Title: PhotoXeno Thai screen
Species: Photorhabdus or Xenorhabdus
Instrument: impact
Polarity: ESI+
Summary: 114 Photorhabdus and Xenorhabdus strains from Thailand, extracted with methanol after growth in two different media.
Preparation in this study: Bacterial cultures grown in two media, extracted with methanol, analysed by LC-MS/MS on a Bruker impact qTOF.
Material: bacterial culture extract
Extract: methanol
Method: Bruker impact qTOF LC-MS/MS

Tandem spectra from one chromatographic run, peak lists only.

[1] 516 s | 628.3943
232.129 100
267.170 78
285.181 41
298.176 17
331.198 22
356.255 27
384.249 93
385.252 18
497.333 57
498.335 20

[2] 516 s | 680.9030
187.108 39
267.170 65
285.181 41
329.182 84
356.254 26
384.249 100
385.252 22
428.250 21
497.333 56
498.336 20

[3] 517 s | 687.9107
187.107 69
267.170 67
285.180 48
329.182 28
351.164 26
356.254 27
384.249 100
497.334 46
581.347 26
687.913 94

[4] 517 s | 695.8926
267.172 2
285.181 2
384.249 3
673.886 3
674.386 2
686.894 2
691.899 7
692.402 6
692.899 4
695.897 100

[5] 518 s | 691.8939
187.107 87
267.170 100
285.180 46
329.182 43
384.249 100
497.333 41
687.913 96
688.413 72
688.909 69
689.407 38

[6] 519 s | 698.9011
267.170 5
285.181 2
384.249 4
497.333 2
676.893 3
695.897 85
696.397 63
696.899 30
697.399 7
698.905 100

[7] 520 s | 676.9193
187.108 33
267.170 58
285.181 35
329.182 74
356.255 25
384.249 100
385.252 20
428.251 19
497.333 61
610.417 24

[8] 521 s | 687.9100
187.108 58
267.171 87
285.181 39
329.182 34
356.254 29
384.249 100
385.251 23
497.332 60
581.347 29
687.911 100

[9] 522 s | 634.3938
129.102 22
214.144 19
253.155 27
258.144 86
342.240 35
357.212 22
370.234 100
371.237 16
483.317 60
571.345 18

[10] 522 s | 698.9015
186.148 4
187.107 6
281.187 5
384.252 6
437.192 4
694.917 4
695.898 72
696.396 52
696.900 31
698.907 100

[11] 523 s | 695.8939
187.108 6
196.133 6
267.170 6
281.185 11
329.187 6
398.263 10
399.268 5
691.901 7
692.398 6
695.898 100

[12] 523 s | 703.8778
214.143 27
384.250 25
437.189 25
663.362 15
682.870 15
698.912 14
699.405 100
699.906 85
700.412 29
702.011 15

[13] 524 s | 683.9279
187.108 45
281.186 83
299.197 35
329.182 69
330.185 19
398.264 100
399.267 26
428.251 20
511.348 35
642.381 20

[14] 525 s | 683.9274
187.107 48
281.186 99
299.196 50
329.183 83
370.271 23
398.264 100
399.269 20
511.349 58
512.352 23
642.380 19

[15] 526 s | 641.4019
258.145 82
267.170 77
285.182 40
356.254 27
357.214 27
384.249 100
385.253 20
497.332 42
637.550 51
638.553 23

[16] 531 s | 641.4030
214.144 20
258.145 91
267.171 67
285.182 38
357.214 32
384.250 100
497.335 48
610.416 26
637.552 59
638.554 36

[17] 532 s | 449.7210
327.652 8
350.656 17
351.156 8
377.186 24
377.689 13
400.190 94
400.690 41
401.194 12
401.695 5
449.724 100

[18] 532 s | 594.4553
129.101 100
243.180 42
244.185 12
385.172 13
450.227 16
450.725 18
457.707 18
458.223 13
459.205 12
594.458 37

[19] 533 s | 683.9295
201.123 38
267.170 64
285.181 45
343.198 69
356.254 23
384.250 100
385.252 18
442.267 19
497.334 54
610.418 17

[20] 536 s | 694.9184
129.101 38
196.133 23
201.123 54
215.142 29
267.169 100
285.182 35
312.227 31
357.214 31
384.249 50
694.908 39

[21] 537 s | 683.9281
201.124 60
267.172 100
343.196 86
356.254 48
384.248 89
497.332 77
637.552 66
680.866 48
681.544 67
681.859 63

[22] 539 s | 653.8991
129.101 37
172.133 17
200.128 34
239.139 40
257.151 18
328.223 38
329.183 21
356.218 100
469.303 42
554.343 19

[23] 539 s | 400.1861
119.085 4
129.103 5
320.657 2
327.652 7
328.158 3
337.158 3
350.657 19
351.157 3
393.194 5
400.189 100

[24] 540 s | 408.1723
120.080 11
129.100 13
261.099 13
295.108 14
336.141 28
337.141 12
385.173 16
394.182 11
399.171 26
408.176 100

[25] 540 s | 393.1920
95.082 29
118.086 31
119.087 48
129.101 100
130.085 36
149.025 71
150.025 45
319.666 58
320.169 30
328.671 35

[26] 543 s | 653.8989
119.085 43
129.102 29
200.128 29
239.139 31
257.151 23
328.222 45
356.218 100
370.234 21
469.302 43
554.344 22

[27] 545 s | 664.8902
95.084 21
119.085 83
129.101 22
135.078 20
214.145 19
238.252 44
239.137 22
256.265 100
329.183 20
437.197 51

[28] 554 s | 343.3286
95.085 45
114.091 43
129.102 72
134.958 47
142.084 30
142.992 28
168.990 31
212.238 100
223.028 31
230.249 62

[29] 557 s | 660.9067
129.101 26
214.144 29
253.154 46
271.165 22
329.182 19
342.239 41
370.234 100
371.237 24
483.317 51
554.343 28

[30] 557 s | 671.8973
129.102 24
186.148 30
214.143 38
253.155 42
342.239 31
370.233 61
483.318 30
565.333 37
565.833 22
671.900 100
